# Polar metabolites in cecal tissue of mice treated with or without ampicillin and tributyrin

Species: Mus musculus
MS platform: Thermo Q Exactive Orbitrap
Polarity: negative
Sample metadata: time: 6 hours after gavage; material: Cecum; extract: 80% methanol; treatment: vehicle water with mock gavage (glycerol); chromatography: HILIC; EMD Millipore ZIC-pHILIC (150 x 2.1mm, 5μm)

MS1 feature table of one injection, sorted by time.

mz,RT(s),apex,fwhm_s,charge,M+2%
785.517,267,7.1e4,27,-,-
583.040,267,5.4e4,13,-,-
61.008,268,1.0e5,9,-,-
808.513,268,1.9e5,49,1,-
581.043,268,4.8e4,16,-,-
127.113,270,5.5e4,13,-,-
807.503,270,1.4e5,38,-,-
784.514,270,1.4e5,31,-,-
840.575,270,6.6e4,42,1,-
91.030,272,3.6e5,9,1,-
210.026,272,1.5e5,13,-,-
122.036,272,1.5e5,9,-,-
84.009,272,1.1e5,207,-,-
93.009,272,1.0e5,9,-,-
101.036,272,6.6e4,47,-,-
79.957,272,4.6e4,11,-,-
576.048,272,1.0e5,11,1,78
230.997,274,1.5e5,13,-,-
869.575,274,4.8e4,27,-,-
145.087,275,2.9e5,13,-,-
166.054,275,2.3e5,64,-,-
61.008,275,1.2e5,11,-,-
351.218,275,9.9e4,22,-,-
303.091,275,9.0e4,15,-,-
441.301,276,1.0e5,29,-,-
583.258,276,6.7e4,34,-,-
209.990,277,7.9e4,11,-,-
144.992,277,6.4e4,69,-,-
605.024,278,1.8e5,11,-,-
603.027,278,1.3e5,9,-,-
596.394,278,6.2e4,18,-,-
607.021,278,5.3e4,9,-,-
239.140,279,1.1e5,285,-,-
79.957,279,6.2e4,7,-,-
395.080,279,5.9e4,13,-,-
94.030,279,5.3e4,43,-,-
848.600,279,1.0e5,111,1,-
455.174,279,5.6e4,13,-,-
468.333,279,4.6e4,7,-,-
133.052,281,4.6e5,7,-,-
120.057,281,4.6e5,7,-,-
118.041,281,3.5e5,7,-,-
131.036,281,3.5e5,7,-,-
130.041,281,3.3e5,7,-,-
147.068,281,3.1e5,7,-,-
99.020,281,3.1e5,56,-,-
163.063,281,2.8e5,7,-,-
186.078,281,2.8e5,7,-,-
157.052,281,2.7e5,7,-,-
136.052,281,2.4e5,25,-,-
159.068,281,2.4e5,11,-,-
122.036,281,2.3e5,7,-,-
171.068,281,2.3e5,7,-,-
150.067,281,2.3e5,7,-,-
96.057,281,2.3e5,16,-,-
90.010,281,2.1e5,7,-,-
159.103,281,1.9e5,11,-,-
172.063,281,1.9e5,7,-,-
116.025,281,1.6e5,7,-,-
149.047,281,1.5e5,7,-,-
144.057,281,1.4e5,7,-,-
258.117,281,1.4e5,20,1,-
173.083,281,1.4e5,25,-,-
146.072,281,1.3e5,7,-,-
175.063,281,1.3e5,9,-,-
213.089,281,1.2e5,7,-,-
198.078,281,1.2e5,7,-,-
162.079,281,1.2e5,7,-,-
135.068,281,1.2e5,18,-,-
104.026,281,1.1e5,7,-,-
177.078,281,1.1e5,7,-,-
174.078,281,1.1e5,7,-,-
97.005,281,9.8e4,25,-,-
148.063,281,9.6e4,7,-,-
135.031,281,9.5e4,9,-,-
162.067,281,9.5e4,7,-,-
383.044,281,9.0e4,16,-,-
94.041,281,8.9e4,7,-,-
160.063,281,8.3e4,5,-,-
158.047,281,8.2e4,7,-,-
184.063,281,8.1e4,5,-,-
160.052,281,8.0e4,7,-,-
225.089,281,7.7e4,5,-,-
202.073,281,7.6e4,5,-,-
189.078,281,7.6e4,9,-,-
200.094,281,6.9e4,14,-,-
119.062,281,6.5e4,18,-,-
89.015,281,6.2e4,7,-,-
158.072,281,6.0e4,7,-,-
212.094,281,6.0e4,9,-,-
150.031,281,6.0e4,27,-,-
166.062,281,5.6e4,20,-,-
119.025,281,5.5e4,18,-,-
146.047,281,5.4e4,5,-,-
216.089,281,4.9e4,9,-,-
190.073,281,4.8e4,7,-,-
164.083,281,4.6e4,9,-,-
200.129,281,4.3e4,9,-,-
116.035,281,4.2e4,20,-,-
730.376,281,1.2e5,7,-,-
860.404,281,6.6e4,11,-,-
610.372,281,6.5e4,13,-,-
598.374,281,5.9e4,11,-,-
470.349,281,4.8e4,11,-,-
135.971,283,4.2e5,11,-,-
135.945,283,1.6e5,62,-,-
437.267,283,4.7e4,9,-,-
463.283,283,4.1e5,11,1,-
522.357,283,3.2e5,11,1,-
582.376,283,1.3e5,14,-,-
492.310,283,1.3e5,16,-,-
606.342,283,1.1e5,13,-,-
496.279,283,9.3e4,11,-,-
608.358,283,8.5e4,7,-,-
444.334,283,6.4e4,11,-,-
612.388,283,5.2e4,13,-,-
257.139,284,4.8e5,9,1,-
280.122,284,2.5e5,13,-,-
329.190,284,1.6e5,9,-,-
149.969,284,1.4e5,7,-,-
61.008,284,1.2e5,16,-,-
349.238,284,1.1e5,13,1,-
314.101,284,9.5e4,11,2,-
137.941,284,6.6e4,56,-,-
204.124,284,4.7e4,13,-,-
604.326,285,4.0e5,11,1,-
438.271,285,3.9e5,9,1,-
570.342,285,3.3e5,9,1,-
590.347,285,2.7e5,9,-,-
612.332,285,2.7e5,13,1,-
628.326,285,1.6e5,11,-,-
567.303,285,1.3e5,11,-,-
459.252,285,1.2e5,7,1,-
702.345,285,1.1e5,5,-,-
461.267,285,1.1e5,9,-,-
594.378,285,1.0e5,16,1,-
520.341,285,9.5e4,7,-,-
457.236,285,8.7e4,20,-,-
450.094,285,6.8e4,34,-,-
616.363,285,5.0e4,11,-,-
154.087,286,4.3e5,9,-,-
322.117,286,3.5e5,12,2,-
112.986,286,2.8e5,147,-,-
232.065,286,2.0e5,9,-,-
322.099,286,1.9e5,9,-,-
331.249,286,1.8e5,9,-,-
409.236,286,1.8e5,9,-,-
175.098,286,1.3e5,9,-,-
111.009,286,1.2e5,11,-,-
208.029,286,8.9e4,9,-,-
307.112,286,8.6e4,7,-,-
127.001,286,7.9e4,11,-,-
211.061,286,6.8e4,7,-,-
60.978,286,6.3e4,7,-,-
218.049,286,6.0e4,14,-,-
363.218,286,5.5e4,7,-,-
238.109,286,5.4e4,38,-,-
203.093,286,5.2e4,14,-,-
216.034,286,4.7e4,11,-,-
327.181,286,4.7e4,9,-,-
551.305,287,4.8e5,11,1,-
451.090,287,2.9e5,31,-,-
524.335,287,2.6e5,11,1,-
468.249,287,1.6e5,9,-,-
453.233,287,1.4e5,9,-,-
586.316,287,9.8e4,9,-,-
445.190,287,8.2e4,9,-,-
763.403,287,5.1e4,5,-,-
583.378,287,4.5e4,11,-,-
308.119,288,4.7e5,11,2,-
315.109,288,4.6e5,9,2,-
247.028,288,4.3e5,7,-,-
187.061,288,4.3e5,9,-,-
181.992,288,3.1e5,7,-,-
257.082,288,3.0e5,7,-,-
329.233,288,2.8e5,9,-,-
225.113,288,2.8e5,9,-,-
95.025,288,2.7e5,9,-,-
162.903,288,2.2e5,7,-,-
157.087,288,2.1e5,9,-,-
324.133,288,1.9e5,9,-,-
164.900,288,1.5e5,7,-,-
110.025,288,1.5e5,9,-,-
79.957,288,1.5e5,7,-,-
214.054,288,1.5e5,7,-,-
107.050,288,1.3e5,7,-,-
125.024,288,1.1e5,9,-,-
241.108,288,1.1e5,9,-,-
173.046,288,1.1e5,9,-,-
179.071,288,1.1e5,7,-,-
327.218,288,9.6e4,7,-,-
202.054,288,9.4e4,9,-,-
149.994,288,9.1e4,234,-,-
152.072,288,9.0e4,9,-,-
186.114,288,8.6e4,9,-,-
201.077,288,8.6e4,9,-,-
187.098,288,8.3e4,9,-,-
201.041,288,8.1e4,7,-,-
199.061,288,7.0e4,7,-,-
125.061,288,6.9e4,7,-,-
203.129,288,6.8e4,7,-,-
80.965,288,6.3e4,23,-,-
229.145,288,5.9e4,7,-,-
503.301,288,4.7e5,9,-,-
526.315,288,4.4e5,7,1,-
457.297,288,4.2e5,11,1,-
535.274,288,3.7e5,9,1,-
526.351,288,3.6e5,9,1,-
697.358,288,3.6e5,9,1,-
448.174,288,3.4e5,9,-,-
629.417,288,3.3e5,5,1,-
561.310,288,3.3e5,9,1,-
504.309,288,3.2e5,11,1,-
461.250,288,3.1e5,7,1,-
492.346,288,3.1e5,14,-,-
631.350,288,3.0e5,9,1,17
464.279,288,2.9e5,11,1,-
486.294,288,2.9e5,45,-,-
511.274,288,2.7e5,7,-,-
506.325,288,2.6e5,11,1,-
547.295,288,2.5e5,9,-,-
863.605,288,2.4e5,9,1,-
820.513,288,2.2e5,7,1,-
794.499,288,1.9e5,9,1,-
554.312,288,1.9e5,11,-,-
449.255,288,1.8e5,9,-,-
479.336,288,1.6e5,11,-,-
552.367,288,1.6e5,11,-,-
455.247,288,1.5e5,9,-,-
439.180,288,1.4e5,7,-,-
493.317,288,1.3e5,7,-,-
473.291,288,1.3e5,9,-,-
495.297,288,1.2e5,11,-,-
545.279,288,1.2e5,9,-,-
678.399,288,1.2e5,12,-,-
579.263,288,1.2e5,18,-,-
570.038,288,1.1e5,7,-,-
589.305,288,1.1e5,9,-,-
459.312,288,1.1e5,11,-,-
838.523,288,1.0e5,7,-,-
553.337,288,9.8e4,7,-,-
463.343,288,9.4e4,16,-,-
572.263,288,9.3e4,7,-,-
521.348,288,9.3e4,9,-,-
725.388,288,8.6e4,11,-,-
534.356,288,8.5e4,7,-,-
590.308,288,8.4e4,11,-,-
535.327,288,6.4e4,7,-,-
529.283,288,5.7e4,13,-,-
474.190,288,4.9e4,7,-,-
323.125,290,4.8e5,9,2,-
164.035,290,4.7e5,7,-,-
171.103,290,4.5e5,9,1,-
189.113,290,4.3e5,7,-,-
71.014,290,3.9e5,11,-,-
255.088,290,3.9e5,7,2,-
436.283,290,3.8e5,9,-,-
57.034,290,3.6e5,7,-,-
267.133,290,3.5e5,7,2,-
359.190,290,3.3e5,7,-,-
329.103,290,3.3e5,7,1,-
151.040,290,3.2e5,7,-,-
173.118,290,2.9e5,9,-,-
115.040,290,2.8e5,27,-,-
127.076,290,2.8e5,7,-,-
348.149,290,2.6e5,7,-,-
241.072,290,2.4e5,11,2,-
83.014,290,2.4e5,9,-,-
316.117,290,2.3e5,9,2,-
435.275,290,2.3e5,12,-,-
243.124,290,2.2e5,7,-,-
143.071,290,2.1e5,9,-,-
249.077,290,2.0e5,9,-,-
228.160,290,2.0e5,7,-,-
211.134,290,1.9e5,7,-,-
216.070,290,1.8e5,7,-,-
172.098,290,1.8e5,9,-,-
133.992,290,1.6e5,7,-,-
375.185,290,1.4e5,7,-,-
353.233,290,1.3e5,7,-,-
165.056,290,1.2e5,9,-,-
185.082,290,1.2e5,16,-,-
275.131,290,1.2e5,5,-,-
290.136,290,1.1e5,9,-,-
283.155,290,1.1e5,7,-,-
316.135,290,1.1e5,11,-,-
289.129,290,1.1e5,9,-,-
138.020,290,9.9e4,7,-,-
199.098,290,8.2e4,9,-,-
145.014,290,7.9e4,7,-,-
275.149,290,7.6e4,9,-,-
113.061,290,7.3e4,7,-,-
325.202,290,6.2e4,9,-,-
403.249,290,5.7e4,9,-,-
241.145,290,5.6e4,7,-,-
333.207,290,5.6e4,7,-,-
217.108,290,5.5e4,9,-,-
208.986,290,5.3e4,16,-,-
153.056,290,5.3e4,9,-,-
127.040,290,4.9e4,9,-,-
169.087,290,4.9e4,12,-,-
213.077,290,4.9e4,7,-,-
115.004,290,4.5e4,11,-,-
517.316,290,4.1e5,9,1,-
495.331,290,3.4e5,9,1,-
450.299,290,3.3e5,9,-,-
512.298,290,2.9e5,9,-,-
489.324,290,2.8e5,11,-,-
517.281,290,2.7e5,9,-,-
856.606,290,2.5e5,7,1,-
868.572,290,2.5e5,7,-,-
871.591,290,2.4e5,7,-,-
664.420,290,2.3e5,9,1,-
516.274,290,2.3e5,9,-,-
548.264,290,1.8e5,7,-,-
445.296,290,1.8e5,12,-,-
490.329,290,1.8e5,11,-,-
841.620,290,1.7e5,7,-,-
461.328,290,1.5e5,9,-,-
551.269,290,1.5e5,9,-,-
443.317,290,1.5e5,11,-,-
552.332,290,1.4e5,9,-,-
532.268,290,1.4e5,9,-,-
822.531,290,1.3e5,11,-,-
474.263,290,1.3e5,7,-,-
865.618,290,1.3e5,7,-,-
475.267,290,1.2e5,7,-,-
581.279,290,1.2e5,7,-,-
692.450,290,1.2e5,7,-,-
806.499,290,1.1e5,43,-,-
519.332,290,1.0e5,12,-,-
549.253,290,9.8e4,9,-,-
785.521,290,9.7e4,9,-,-
669.327,290,9.2e4,9,-,-
475.307,290,9.0e4,9,-,-
572.035,290,8.7e4,9,-,-
872.640,290,7.8e4,7,-,-
567.027,290,7.8e4,7,-,-
483.202,290,7.4e4,7,-,-
863.564,290,6.7e4,7,-,-
645.495,290,6.0e4,7,-,-
538.348,290,5.2e4,9,-,-
72.991,292,3.6e5,11,-,-
273.077,292,2.7e5,12,1,-
343.213,292,1.5e5,9,-,-
113.036,292,1.1e5,11,-,-
114.056,292,1.1e5,377,-,-
349.002,292,1.0e5,7,-,-
202.109,292,1.0e5,7,-,-
423.275,292,9.7e4,9,-,-
369.228,292,8.7e4,9,-,-
155.108,292,8.6e4,7,-,-
401.164,292,8.0e4,7,-,-
201.113,292,7.9e4,12,-,-
345.228,292,7.8e4,9,-,-
143.035,292,7.2e4,14,-,-
255.124,292,6.9e4,9,-,-
285.126,292,4.8e4,11,-,-
164.047,292,4.4e4,11,-,-
838.561,292,4.5e5,51,1,14
621.306,292,3.8e5,9,1,-
483.311,292,3.5e5,14,1,-
496.304,292,2.8e5,11,1,-
595.289,292,2.6e5,9,1,-
760.514,292,2.5e5,32,1,-
601.326,292,2.2e5,7,-,-
643.289,292,2.0e5,9,-,-
513.289,292,1.7e5,9,-,-
469.227,292,1.5e5,13,-,-
650.369,292,1.4e5,5,-,-
596.323,292,1.4e5,9,-,-
494.362,292,1.3e5,9,-,-
459.274,292,1.1e5,11,-,-
636.389,292,1.1e5,9,1,-
788.304,292,9.7e4,11,-,-
493.351,292,9.6e4,14,-,-
578.346,292,9.5e4,11,-,-
650.403,292,8.9e4,7,-,-
758.498,292,8.9e4,34,-,-
645.304,292,8.8e4,7,-,-
809.517,292,8.2e4,9,-,-
688.377,292,7.7e4,7,-,-
617.273,292,7.4e4,9,-,-
782.500,292,7.2e4,12,-,-
608.321,292,7.2e4,7,-,-
623.344,292,5.9e4,16,-,-
491.211,292,5.1e4,7,-,-
510.320,292,5.1e4,9,-,-
214.145,293,1.6e5,9,-,-
194.049,293,1.3e5,9,-,-
363.074,293,7.7e4,5,-,-
124.040,293,5.9e4,14,-,-
800.577,294,2.2e5,14,1,-
633.377,294,2.1e5,9,1,-
602.374,294,1.3e5,12,1,-
568.268,294,1.1e5,13,-,-
537.289,294,9.9e4,71,-,-
549.325,294,7.9e4,7,-,-
804.540,294,6.9e4,12,-,-
672.470,294,6.7e4,18,-,-
